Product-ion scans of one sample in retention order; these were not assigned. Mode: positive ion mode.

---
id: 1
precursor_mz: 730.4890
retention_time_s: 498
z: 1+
Mz: [74.097, 147.186, 183.163, 185.159, 218.168, 218.194, 352.860, 357.819, 403.290, 595.546]
relInt: [100, 11, 87, 14, 11, 6, 4, 4, 4, 3]

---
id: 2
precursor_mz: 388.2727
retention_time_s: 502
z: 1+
Mz: [57.071, 60.011, 74.097, 170.154, 198.149, 200.084, 226.050, 228.078, 303.319, 315.185]
relInt: [9, 3, 100, 35, 78, 14, 3, 22, 5, 6]

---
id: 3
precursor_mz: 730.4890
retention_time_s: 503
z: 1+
Mz: [57.071, 74.097, 147.186, 183.163, 185.159, 218.171, 243.750, 303.331, 331.321, 485.140]
relInt: [3, 100, 15, 86, 15, 12, 3, 5, 3, 4]

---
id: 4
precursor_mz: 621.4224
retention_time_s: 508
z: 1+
Mz: [74.097, 147.185, 183.162, 185.159, 222.957, 621.423]
relInt: [100, 9, 38, 8, 4, 12]

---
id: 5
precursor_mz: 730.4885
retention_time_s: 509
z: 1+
Mz: [74.097, 147.186, 179.980, 183.162, 185.160, 218.175, 235.940, 292.227, 303.316, 451.234]
relInt: [100, 14, 3, 92, 20, 16, 4, 6, 4, 3]

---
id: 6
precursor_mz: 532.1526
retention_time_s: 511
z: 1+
Mz: [57.071, 74.097, 291.223, 400.983, 402.964, 418.995, 455.513, 532.152]
relInt: [7, 100, 4, 25, 43, 95, 4, 87]

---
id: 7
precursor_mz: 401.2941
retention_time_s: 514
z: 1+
Mz: [57.071, 74.097, 147.185, 173.132, 183.163, 216.896, 216.922, 225.126, 303.337, 324.083]
relInt: [4, 100, 2, 2, 11, 4, 13, 2, 6, 2]

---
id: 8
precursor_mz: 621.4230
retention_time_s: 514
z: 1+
Mz: [57.071, 74.097, 147.186, 183.162, 185.160, 219.162, 237.050, 253.032, 303.334, 411.058]
relInt: [4, 100, 8, 41, 7, 8, 3, 3, 3, 3]

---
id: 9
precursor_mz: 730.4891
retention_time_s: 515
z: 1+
Mz: [74.097, 147.186, 148.989, 183.162, 185.160, 218.162, 218.187, 292.228, 303.323, 711.887]
relInt: [100, 17, 3, 88, 16, 12, 6, 5, 5, 3]

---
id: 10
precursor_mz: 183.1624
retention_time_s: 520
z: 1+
Mz: [57.071, 72.938, 74.097, 95.086, 113.964, 131.974, 155.085, 159.945, 159.969, 168.093]
relInt: [14, 5, 100, 5, 25, 12, 4, 4, 7, 4]

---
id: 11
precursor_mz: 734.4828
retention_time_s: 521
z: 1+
Mz: [74.097, 183.162, 185.159, 244.034, 580.260]
relInt: [100, 27, 31, 5, 5]

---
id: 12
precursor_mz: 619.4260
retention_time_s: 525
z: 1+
Mz: [67.002, 74.097, 77.010, 147.186, 183.163, 219.089, 359.239]
relInt: [4, 100, 4, 8, 51, 17, 4]

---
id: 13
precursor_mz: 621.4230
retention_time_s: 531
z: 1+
Mz: [74.097, 112.988, 147.186, 183.162, 185.159, 305.276]
relInt: [100, 3, 9, 48, 11, 3]

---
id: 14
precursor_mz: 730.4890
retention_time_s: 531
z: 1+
Mz: [70.968, 74.097, 78.987, 147.185, 183.162, 185.159, 218.159, 292.228, 294.224, 303.324]
relInt: [3, 100, 3, 15, 98, 18, 11, 5, 4, 6]

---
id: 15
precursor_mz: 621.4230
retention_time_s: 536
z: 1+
Mz: [74.097, 147.185, 165.155, 183.162, 185.159, 204.115, 219.169, 246.965, 482.352]
relInt: [100, 9, 3, 54, 13, 3, 12, 3, 3]

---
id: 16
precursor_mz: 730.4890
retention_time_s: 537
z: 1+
Mz: [59.050, 74.097, 147.185, 183.163, 185.159, 218.153, 218.179, 292.229, 303.340]
relInt: [3, 100, 19, 87, 17, 6, 11, 6, 5]

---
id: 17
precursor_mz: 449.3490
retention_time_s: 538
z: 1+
Mz: [57.071, 74.097, 103.006, 376.259]
relInt: [11, 100, 5, 71]

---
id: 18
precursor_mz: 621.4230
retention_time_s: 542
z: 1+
Mz: [74.097, 75.100, 142.861, 147.186, 163.829, 183.162, 185.160, 320.281, 479.393, 541.423]
relInt: [100, 3, 3, 8, 3, 70, 14, 4, 3, 4]

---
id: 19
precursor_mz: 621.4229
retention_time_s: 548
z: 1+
Mz: [58.082, 62.992, 74.097, 147.185, 183.162, 185.160, 217.240, 303.333, 309.778, 437.962]
relInt: [2, 2, 100, 11, 55, 13, 17, 6, 3, 3]

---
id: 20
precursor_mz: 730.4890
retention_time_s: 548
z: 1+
Mz: [74.097, 85.026, 147.186, 180.931, 183.162, 185.160, 218.170, 273.156, 292.231, 614.798]
relInt: [100, 2, 14, 3, 73, 12, 11, 2, 3, 3]

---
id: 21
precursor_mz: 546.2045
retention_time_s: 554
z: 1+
Mz: [57.071, 73.047, 74.097, 91.058, 114.074, 326.967, 344.976, 367.990, 415.039, 546.205]
relInt: [5, 47, 75, 66, 8, 5, 86, 4, 6, 100]

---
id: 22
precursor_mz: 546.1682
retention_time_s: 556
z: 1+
Mz: [57.071, 73.048, 74.097, 91.058, 107.053, 219.828, 344.977, 431.032, 528.198, 546.165]
relInt: [9, 25, 100, 31, 16, 9, 60, 20, 17, 49]

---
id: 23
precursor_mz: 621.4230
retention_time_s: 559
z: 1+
Mz: [74.097, 147.185, 183.162, 185.159, 222.198, 238.300]
relInt: [100, 10, 45, 12, 4, 2]

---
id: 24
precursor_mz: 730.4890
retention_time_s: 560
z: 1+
Mz: [74.097, 89.996, 138.178, 147.186, 183.162, 185.160, 292.227, 318.116, 431.816]
relInt: [100, 3, 3, 13, 84, 19, 6, 3, 3]

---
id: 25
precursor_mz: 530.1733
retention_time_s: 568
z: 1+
Mz: [58.907, 73.047, 74.097, 91.058, 114.074, 326.965, 344.976, 367.992, 415.037, 530.173]
relInt: [4, 40, 25, 52, 7, 6, 98, 6, 24, 100]

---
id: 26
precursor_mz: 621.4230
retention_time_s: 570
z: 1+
Mz: [73.047, 74.097, 91.058, 147.185, 167.055, 183.162, 185.159, 303.330, 418.997, 419.996]
relInt: [7, 100, 13, 8, 5, 47, 9, 4, 4, 14]

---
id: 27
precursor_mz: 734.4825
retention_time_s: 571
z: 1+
Mz: [74.097, 94.969, 139.171, 147.186, 183.162, 185.159, 219.038, 219.063, 398.210, 590.780]
relInt: [100, 5, 5, 9, 43, 44, 8, 15, 6, 6]

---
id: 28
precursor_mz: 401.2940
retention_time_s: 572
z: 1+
Mz: [57.070, 74.097, 75.100, 95.085, 107.086, 133.101, 147.186, 183.163, 203.106, 343.131]
relInt: [5, 100, 3, 4, 3, 4, 5, 11, 3, 12]

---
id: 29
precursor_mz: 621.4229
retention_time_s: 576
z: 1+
Mz: [57.070, 74.097, 91.058, 147.186, 167.055, 183.162, 185.160, 303.307, 419.992, 621.415]
relInt: [3, 100, 3, 8, 4, 55, 15, 3, 4, 5]

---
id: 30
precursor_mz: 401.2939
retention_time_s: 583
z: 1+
Mz: [57.071, 74.097, 80.948, 107.086, 145.101, 147.185, 183.163, 343.132, 395.394, 401.289]
relInt: [3, 100, 3, 3, 3, 5, 12, 11, 2, 30]

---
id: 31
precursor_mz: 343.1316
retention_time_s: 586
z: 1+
Mz: [69.071, 95.086, 105.034, 169.102, 173.097, 219.901, 225.165, 297.186, 297.221, 343.131]
relInt: [12, 11, 9, 9, 9, 16, 10, 10, 11, 100]

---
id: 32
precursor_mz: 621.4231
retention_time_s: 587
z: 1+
Mz: [57.071, 74.097, 147.185, 183.162, 185.159, 219.867, 621.419]
relInt: [2, 100, 9, 44, 11, 5, 10]

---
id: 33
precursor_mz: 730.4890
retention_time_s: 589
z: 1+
Mz: [66.915, 74.097, 133.046, 147.186, 183.163, 185.159, 292.230, 401.296, 594.867, 650.450]
relInt: [3, 100, 3, 10, 80, 13, 3, 3, 3, 5]

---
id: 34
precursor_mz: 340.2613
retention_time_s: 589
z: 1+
Mz: [57.071, 74.097, 98.985, 155.047]
relInt: [12, 100, 42, 4]

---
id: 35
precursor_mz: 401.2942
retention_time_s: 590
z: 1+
Mz: [57.070, 74.097, 80.948, 107.086, 119.086, 135.080, 147.185, 183.162, 343.132]
relInt: [4, 100, 5, 3, 3, 2, 3, 10, 19]

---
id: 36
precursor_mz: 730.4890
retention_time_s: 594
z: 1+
Mz: [74.097, 147.186, 183.162, 185.160, 218.981, 272.203, 292.228, 303.336, 355.424, 650.449]
relInt: [100, 13, 94, 20, 8, 3, 5, 3, 3, 6]

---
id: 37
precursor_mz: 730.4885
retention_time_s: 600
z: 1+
Mz: [74.097, 147.186, 183.163, 184.165, 185.160, 292.226, 294.226, 303.337, 563.222, 650.453]
relInt: [100, 10, 82, 4, 17, 4, 5, 4, 4, 3]

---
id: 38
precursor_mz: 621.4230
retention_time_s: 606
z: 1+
Mz: [74.097, 147.185, 183.162, 185.159, 303.323, 621.415]
relInt: [100, 8, 56, 11, 2, 4]

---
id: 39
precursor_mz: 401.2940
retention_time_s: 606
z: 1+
Mz: [57.071, 74.097, 80.948, 109.102, 147.185, 159.117, 183.162, 312.299, 343.132, 343.221]
relInt: [3, 100, 7, 3, 2, 2, 11, 2, 26, 2]

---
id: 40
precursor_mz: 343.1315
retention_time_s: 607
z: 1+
Mz: [67.055, 75.041, 81.070, 95.050, 95.086, 105.034, 121.102, 135.081, 325.218, 343.131]
relInt: [7, 3, 9, 4, 13, 6, 5, 5, 5, 100]

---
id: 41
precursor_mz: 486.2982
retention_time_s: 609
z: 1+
Mz: [57.071, 59.604, 70.535, 72.839, 74.097, 81.450, 155.490, 220.600, 231.198, 249.591]
relInt: [14, 5, 6, 6, 100, 5, 6, 12, 6, 5]

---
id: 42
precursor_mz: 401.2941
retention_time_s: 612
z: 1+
Mz: [57.071, 74.097, 80.948, 95.086, 147.185, 183.162, 221.151, 221.170, 343.130, 383.273]
relInt: [4, 100, 5, 3, 4, 12, 3, 3, 15, 4]

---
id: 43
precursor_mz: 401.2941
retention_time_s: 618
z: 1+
Mz: [57.071, 74.097, 80.948, 93.088, 183.163, 216.998, 217.023, 303.342, 343.130, 383.279]
relInt: [5, 100, 5, 3, 11, 13, 5, 4, 11, 3]

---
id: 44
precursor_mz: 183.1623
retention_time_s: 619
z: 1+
Mz: [57.071, 67.055, 71.013, 71.050, 74.097, 81.070, 95.086, 113.964, 118.967, 168.093]
relInt: [10, 3, 4, 4, 100, 4, 4, 7, 7, 4]

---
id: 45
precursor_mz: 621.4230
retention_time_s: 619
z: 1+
Mz: [57.071, 74.097, 147.186, 183.162, 185.160, 621.414]
relInt: [2, 100, 7, 46, 12, 5]

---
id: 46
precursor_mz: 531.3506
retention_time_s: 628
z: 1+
Mz: [59.042, 62.983, 72.971, 73.885, 74.097, 193.942, 303.336, 347.043, 473.344]
relInt: [30, 22, 19, 18, 100, 24, 34, 22, 44]

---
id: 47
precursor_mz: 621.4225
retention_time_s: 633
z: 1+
Mz: [74.097, 147.186, 183.162, 185.159, 621.431]
relInt: [100, 8, 50, 14, 3]

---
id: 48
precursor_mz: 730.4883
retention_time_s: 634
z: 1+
Mz: [74.097, 147.186, 183.162, 185.160, 222.173, 292.228]
relInt: [100, 11, 76, 15, 2, 3]

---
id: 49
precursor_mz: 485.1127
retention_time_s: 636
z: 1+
Mz: [74.097, 80.948, 82.946, 217.935, 303.334, 412.989, 440.245, 485.114]
relInt: [15, 8, 5, 24, 9, 5, 6, 100]

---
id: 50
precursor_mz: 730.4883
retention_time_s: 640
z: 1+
Mz: [57.071, 74.097, 147.186, 183.162, 185.159, 216.900, 216.926, 292.227, 294.224, 303.336]
relInt: [3, 100, 12, 84, 16, 4, 11, 5, 3, 3]

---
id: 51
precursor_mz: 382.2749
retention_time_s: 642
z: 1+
Mz: [74.097, 80.948, 124.939, 219.000, 303.326, 382.276]
relInt: [16, 8, 6, 28, 6, 100]

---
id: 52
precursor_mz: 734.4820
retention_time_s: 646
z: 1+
Mz: [74.097, 75.100, 142.158, 147.186, 183.162, 184.165, 185.159]
relInt: [100, 3, 3, 14, 41, 3, 41]

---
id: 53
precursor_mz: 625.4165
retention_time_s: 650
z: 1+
Mz: [57.070, 74.097, 75.100, 147.186, 183.162, 185.159, 186.161, 217.907]
relInt: [2, 100, 3, 6, 24, 34, 2, 7]

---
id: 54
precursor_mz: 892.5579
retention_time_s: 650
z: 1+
Mz: [74.097, 147.186, 183.162, 185.159, 292.228, 401.294, 403.291]
relInt: [81, 13, 100, 16, 9, 25, 15]

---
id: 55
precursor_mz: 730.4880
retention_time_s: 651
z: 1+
Mz: [74.097, 147.186, 183.162, 185.159, 292.228, 294.225, 401.293, 403.292]
relInt: [100, 15, 95, 19, 6, 3, 2, 3]

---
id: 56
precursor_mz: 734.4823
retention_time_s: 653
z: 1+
Mz: [74.097, 147.186, 183.162, 184.165, 185.159, 294.225]
relInt: [100, 15, 53, 4, 50, 5]

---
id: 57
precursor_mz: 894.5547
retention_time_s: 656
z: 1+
Mz: [74.097, 147.186, 183.162, 184.165, 185.159, 292.227, 294.225, 401.294, 403.291, 405.287]
relInt: [84, 18, 100, 2, 31, 6, 5, 14, 23, 6]

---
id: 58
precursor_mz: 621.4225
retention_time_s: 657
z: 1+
Mz: [74.097, 147.186, 183.162, 185.159]
relInt: [100, 11, 64, 14]

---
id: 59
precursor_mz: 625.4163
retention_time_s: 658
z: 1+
Mz: [74.097, 75.100, 147.186, 171.015, 183.162, 184.166, 185.159, 218.251]
relInt: [100, 3, 10, 2, 27, 3, 40, 5]

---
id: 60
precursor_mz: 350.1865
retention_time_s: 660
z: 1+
Mz: [58.924, 74.097, 96.079, 132.055]
relInt: [3, 100, 17, 66]

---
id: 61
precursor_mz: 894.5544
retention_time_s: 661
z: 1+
Mz: [74.097, 147.185, 183.162, 185.159, 292.228, 294.226, 303.324, 401.294, 403.291, 405.288]
relInt: [92, 15, 100, 31, 7, 5, 4, 16, 24, 4]

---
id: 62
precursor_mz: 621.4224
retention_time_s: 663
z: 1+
Mz: [74.097, 147.186, 183.162, 185.159]
relInt: [100, 10, 60, 15]

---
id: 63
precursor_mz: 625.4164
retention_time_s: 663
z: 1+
Mz: [57.071, 74.097, 75.100, 147.185, 183.162, 185.159, 217.789]
relInt: [2, 100, 3, 10, 23, 34, 5]

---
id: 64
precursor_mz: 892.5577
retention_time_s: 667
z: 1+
Mz: [74.097, 147.186, 183.162, 185.159, 217.128, 292.229, 294.226, 303.336, 401.293, 403.290]
relInt: [70, 16, 100, 16, 10, 12, 4, 3, 34, 14]

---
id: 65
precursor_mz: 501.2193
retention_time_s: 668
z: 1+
Mz: [74.097, 85.076, 217.121, 303.338]
relInt: [100, 3, 26, 5]

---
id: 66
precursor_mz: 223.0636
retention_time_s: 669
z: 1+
Mz: [75.882, 137.175, 223.064]
relInt: [90, 87, 100]

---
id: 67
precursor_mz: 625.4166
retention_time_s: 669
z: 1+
Mz: [57.071, 74.097, 75.100, 147.186, 183.162, 184.165, 185.159, 216.883, 216.908, 303.331]
relInt: [2, 100, 2, 10, 25, 2, 38, 9, 3, 4]

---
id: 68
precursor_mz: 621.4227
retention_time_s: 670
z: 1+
Mz: [74.097, 147.186, 183.162, 185.159]
relInt: [100, 11, 53, 14]

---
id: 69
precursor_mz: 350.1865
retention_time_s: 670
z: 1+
Mz: [54.834, 74.097, 96.079, 113.237, 131.346, 132.055, 224.564]
relInt: [4, 100, 21, 4, 4, 71, 5]

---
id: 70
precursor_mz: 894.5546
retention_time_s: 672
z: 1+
Mz: [74.097, 147.185, 183.162, 185.159, 292.228, 294.225, 303.328, 401.294, 403.291, 405.288]
relInt: [82, 16, 100, 31, 9, 7, 4, 20, 29, 4]

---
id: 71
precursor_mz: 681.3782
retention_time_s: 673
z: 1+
Mz: [74.097, 75.100, 96.079, 132.055, 134.052, 183.162, 185.158, 205.144, 243.117, 352.183]
relInt: [100, 5, 5, 38, 14, 6, 5, 6, 6, 4]

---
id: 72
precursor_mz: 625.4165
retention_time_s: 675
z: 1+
Mz: [74.097, 75.100, 147.186, 171.014, 183.162, 185.159, 218.911]
relInt: [100, 3, 8, 2, 24, 32, 7]

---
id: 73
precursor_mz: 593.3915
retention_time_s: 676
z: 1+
Mz: [57.071, 74.097, 147.186, 183.162, 185.160, 219.758, 277.228]
relInt: [4, 100, 12, 58, 14, 5, 4]

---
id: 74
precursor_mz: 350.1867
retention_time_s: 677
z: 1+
Mz: [74.097, 96.079, 132.055]
relInt: [100, 14, 58]

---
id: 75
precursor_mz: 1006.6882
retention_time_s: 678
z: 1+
Mz: [74.097, 97.065, 103.055, 165.064, 183.162, 185.160, 358.883, 386.273, 459.362, 580.486]
relInt: [100, 2, 2, 3, 4, 2, 3, 13, 19, 2]

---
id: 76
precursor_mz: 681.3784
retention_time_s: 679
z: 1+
Mz: [57.071, 74.097, 75.100, 96.079, 132.055, 134.052, 183.162, 185.159, 205.144, 243.118]
relInt: [4, 100, 5, 4, 31, 14, 7, 4, 6, 5]

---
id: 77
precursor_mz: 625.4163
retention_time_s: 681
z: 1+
Mz: [74.097, 75.100, 77.945, 147.185, 171.014, 183.162, 185.160, 218.154, 303.336, 309.282]
relInt: [100, 5, 3, 6, 3, 17, 21, 13, 5, 3]

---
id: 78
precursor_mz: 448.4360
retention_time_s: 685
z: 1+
Mz: [57.071, 74.097, 108.119, 117.033, 121.936, 217.807, 303.334, 426.473]
relInt: [11, 100, 3, 3, 3, 18, 5, 3]

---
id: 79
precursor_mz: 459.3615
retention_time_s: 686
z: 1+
Mz: [57.071, 74.097, 235.052, 291.115, 347.178]
relInt: [12, 100, 13, 13, 14]

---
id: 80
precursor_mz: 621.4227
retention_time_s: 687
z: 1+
Mz: [74.097, 147.186, 159.144, 183.162, 185.159, 219.745, 380.724, 536.061, 578.108, 621.418]
relInt: [100, 10, 4, 59, 13, 11, 4, 4, 4, 9]

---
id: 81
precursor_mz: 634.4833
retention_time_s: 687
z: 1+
Mz: [57.071, 74.097, 80.948, 89.974, 142.867, 180.010, 228.122, 243.102, 357.145, 449.268]
relInt: [11, 100, 4, 3, 3, 3, 4, 10, 4, 9]

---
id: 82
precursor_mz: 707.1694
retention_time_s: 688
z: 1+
Mz: [62.937, 73.047, 74.097, 100.134, 258.822, 357.143, 460.106, 587.411, 707.169]
relInt: [3, 4, 24, 3, 3, 7, 3, 4, 100]

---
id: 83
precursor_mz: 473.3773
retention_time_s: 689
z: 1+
Mz: [57.071, 74.097, 80.948, 357.147]
relInt: [8, 100, 8, 13]

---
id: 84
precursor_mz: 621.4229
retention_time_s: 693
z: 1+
Mz: [74.097, 147.186, 160.953, 180.196, 183.162, 185.160, 295.208, 439.836, 621.418]
relInt: [100, 9, 5, 5, 45, 11, 5, 5, 9]

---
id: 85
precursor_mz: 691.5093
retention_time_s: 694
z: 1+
Mz: [57.071, 74.097, 216.887, 357.147]
relInt: [4, 100, 10, 39]

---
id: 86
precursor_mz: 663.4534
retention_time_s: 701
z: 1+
Mz: [55.028, 57.071, 251.046, 303.348, 327.078, 383.140, 439.203, 495.266, 551.328, 607.392]
relInt: [4, 21, 3, 3, 38, 47, 61, 100, 32, 9]

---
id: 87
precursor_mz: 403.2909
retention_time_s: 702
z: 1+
Mz: [74.097, 80.949, 82.945, 183.162, 185.158, 303.322]
relInt: [100, 17, 8, 6, 4, 12]

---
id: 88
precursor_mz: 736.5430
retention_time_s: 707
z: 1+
Mz: [57.071, 74.097, 218.215, 383.141, 439.204, 495.265, 551.329, 607.390]
relInt: [12, 100, 2, 4, 6, 10, 5, 4]

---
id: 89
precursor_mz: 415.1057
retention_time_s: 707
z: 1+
Mz: [73.048, 80.948, 82.945, 91.058, 171.013, 286.342, 303.322, 357.147, 357.199, 398.173]
relInt: [2, 28, 2, 3, 3, 2, 3, 100, 3, 3]

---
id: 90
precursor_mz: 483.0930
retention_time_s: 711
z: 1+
Mz: [74.097, 80.091, 80.948, 86.922, 117.884, 182.987, 200.007, 303.315, 357.147]
relInt: [7, 6, 19, 6, 6, 7, 7, 6, 100]

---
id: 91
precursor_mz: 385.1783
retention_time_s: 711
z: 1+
Mz: [58.027, 74.097, 80.948, 223.965, 303.169]
relInt: [44, 100, 52, 72, 52]

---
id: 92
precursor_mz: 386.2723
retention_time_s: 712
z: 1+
Mz: [57.071, 74.097, 82.945, 140.975]
relInt: [12, 100, 5, 4]

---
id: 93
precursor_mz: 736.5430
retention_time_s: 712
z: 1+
Mz: [57.071, 74.097, 218.213, 303.316, 357.148, 383.143, 439.202, 495.265, 551.326, 607.388]
relInt: [12, 100, 10, 3, 4, 3, 6, 11, 5, 3]

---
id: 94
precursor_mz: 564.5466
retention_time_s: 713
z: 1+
Mz: [57.071, 74.097, 76.033, 210.185, 227.211, 303.331, 433.347, 464.051]
relInt: [8, 30, 5, 100, 10, 26, 7, 7]

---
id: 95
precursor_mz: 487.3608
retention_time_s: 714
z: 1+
Mz: [52.912, 74.097, 80.948, 265.848, 371.162, 453.940, 487.362]
relInt: [4, 26, 7, 5, 8, 4, 100]

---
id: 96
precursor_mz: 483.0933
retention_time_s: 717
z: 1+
Mz: [80.948, 90.977, 113.089, 303.311, 303.347, 357.147, 438.866]
relInt: [18, 5, 5, 10, 7, 100, 4]

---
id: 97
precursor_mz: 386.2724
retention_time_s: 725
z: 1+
Mz: [57.071, 74.097, 89.900, 216.912, 303.319]
relInt: [9, 100, 5, 30, 6]

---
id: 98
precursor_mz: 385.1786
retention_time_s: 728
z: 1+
Mz: [74.097, 146.012, 303.313, 343.007]
relInt: [100, 16, 52, 17]

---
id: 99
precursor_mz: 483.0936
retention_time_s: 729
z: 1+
Mz: [80.949, 198.965, 303.338, 333.855, 357.148, 398.174, 415.105, 450.023]
relInt: [20, 3, 5, 4, 100, 7, 4, 5]

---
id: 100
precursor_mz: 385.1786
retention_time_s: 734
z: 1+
Mz: [64.978, 74.097, 77.956, 293.699]
relInt: [45, 100, 40, 44]

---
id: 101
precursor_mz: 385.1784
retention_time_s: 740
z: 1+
Mz: [74.097, 216.858, 216.883, 303.328]
relInt: [29, 40, 100, 36]

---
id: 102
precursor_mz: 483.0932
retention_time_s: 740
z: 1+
Mz: [54.068, 80.948, 90.977, 198.966, 201.771, 216.877, 216.904, 303.327, 357.147, 401.710]
relInt: [4, 20, 7, 4, 4, 14, 16, 11, 100, 4]

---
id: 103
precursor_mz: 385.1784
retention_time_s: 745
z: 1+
Mz: [74.097]
relInt: [100]

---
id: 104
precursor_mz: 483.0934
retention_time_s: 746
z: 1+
Mz: [64.978, 80.948, 82.946, 90.977, 143.097, 315.387, 357.147, 447.681]
relInt: [4, 15, 7, 4, 5, 4, 100, 4]

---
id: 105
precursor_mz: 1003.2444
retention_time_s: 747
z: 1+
Mz: [129.988, 226.951, 236.030, 257.979, 265.963, 303.332, 328.031, 536.080, 768.656, 1003.244]
relInt: [5, 5, 5, 5, 6, 8, 5, 5, 5, 100]

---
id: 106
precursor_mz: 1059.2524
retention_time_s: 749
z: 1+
Mz: [91.058, 167.055, 225.043, 239.096, 240.096, 241.092, 299.062, 300.061, 301.059, 1059.253]
relInt: [33, 24, 17, 21, 11, 14, 17, 13, 14, 100]

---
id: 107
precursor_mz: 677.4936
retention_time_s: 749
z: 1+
Mz: [74.097, 303.318, 357.147, 533.871]
relInt: [100, 5, 10, 4]

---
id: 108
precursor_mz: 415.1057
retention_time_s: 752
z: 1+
Mz: [73.030, 80.948, 82.945, 90.977, 152.869, 176.958, 325.309, 331.220, 344.976, 357.147]
relInt: [5, 27, 8, 5, 5, 5, 5, 5, 5, 100]

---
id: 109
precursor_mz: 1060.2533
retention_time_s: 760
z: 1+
Mz: [91.058, 167.056, 239.094, 299.061, 301.059, 302.061, 357.064, 839.383, 948.030, 1060.253]
relInt: [13, 11, 9, 8, 7, 5, 5, 5, 5, 100]

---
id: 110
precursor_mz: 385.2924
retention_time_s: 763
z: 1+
Mz: [74.097, 385.294]
relInt: [6, 100]

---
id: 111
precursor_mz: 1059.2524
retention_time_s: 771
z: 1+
Mz: [91.058, 167.055, 225.043, 239.095, 299.062, 300.065, 301.059, 303.329, 361.027, 1059.253]
relInt: [23, 17, 9, 14, 17, 9, 14, 7, 7, 100]

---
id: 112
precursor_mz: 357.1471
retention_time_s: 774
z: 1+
Mz: [119.112, 303.323, 324.153, 353.753, 357.147]
relInt: [3, 6, 3, 3, 100]

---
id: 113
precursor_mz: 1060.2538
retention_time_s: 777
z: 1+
Mz: [91.058, 167.056, 217.126, 240.094, 299.059, 300.061, 301.060, 303.311, 361.026, 1060.252]
relInt: [11, 8, 26, 5, 6, 6, 6, 5, 5, 100]

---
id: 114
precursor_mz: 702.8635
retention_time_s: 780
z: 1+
Mz: [80.948, 90.977, 129.988, 156.175, 158.964, 226.952, 265.964, 303.340, 362.925, 371.163]
relInt: [6, 71, 16, 6, 69, 100, 7, 6, 6, 19]

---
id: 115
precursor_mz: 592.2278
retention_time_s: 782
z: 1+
Mz: [57.071, 63.979, 74.097, 583.098]
relInt: [13, 3, 100, 4]

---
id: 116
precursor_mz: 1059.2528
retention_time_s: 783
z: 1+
Mz: [91.058, 167.056, 216.922, 239.096, 241.095, 299.061, 301.059, 303.314, 361.027, 1059.254]
relInt: [14, 10, 22, 10, 5, 7, 5, 5, 5, 100]

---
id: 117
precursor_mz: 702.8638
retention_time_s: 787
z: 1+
Mz: [80.949, 90.977, 129.988, 158.964, 216.991, 217.018, 226.951, 294.943, 303.335, 371.163]
relInt: [7, 76, 13, 59, 22, 12, 100, 6, 10, 25]

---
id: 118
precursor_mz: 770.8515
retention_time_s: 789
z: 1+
Mz: [90.977, 129.988, 158.964, 226.952, 265.960, 303.310, 303.351, 362.927, 371.162, 448.791]
relInt: [73, 17, 52, 100, 10, 15, 10, 9, 28, 7]

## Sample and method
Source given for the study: environmental samples
Instrument: Q Exactive HF
Preparation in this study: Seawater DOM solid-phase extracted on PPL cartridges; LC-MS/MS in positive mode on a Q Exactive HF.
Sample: setting: incubation experiment E1; method: LC-MS/MS positive mode, Q Exactive HF; material: seawater dissolved organic matter; extract: PPL solid-phase extraction
Title: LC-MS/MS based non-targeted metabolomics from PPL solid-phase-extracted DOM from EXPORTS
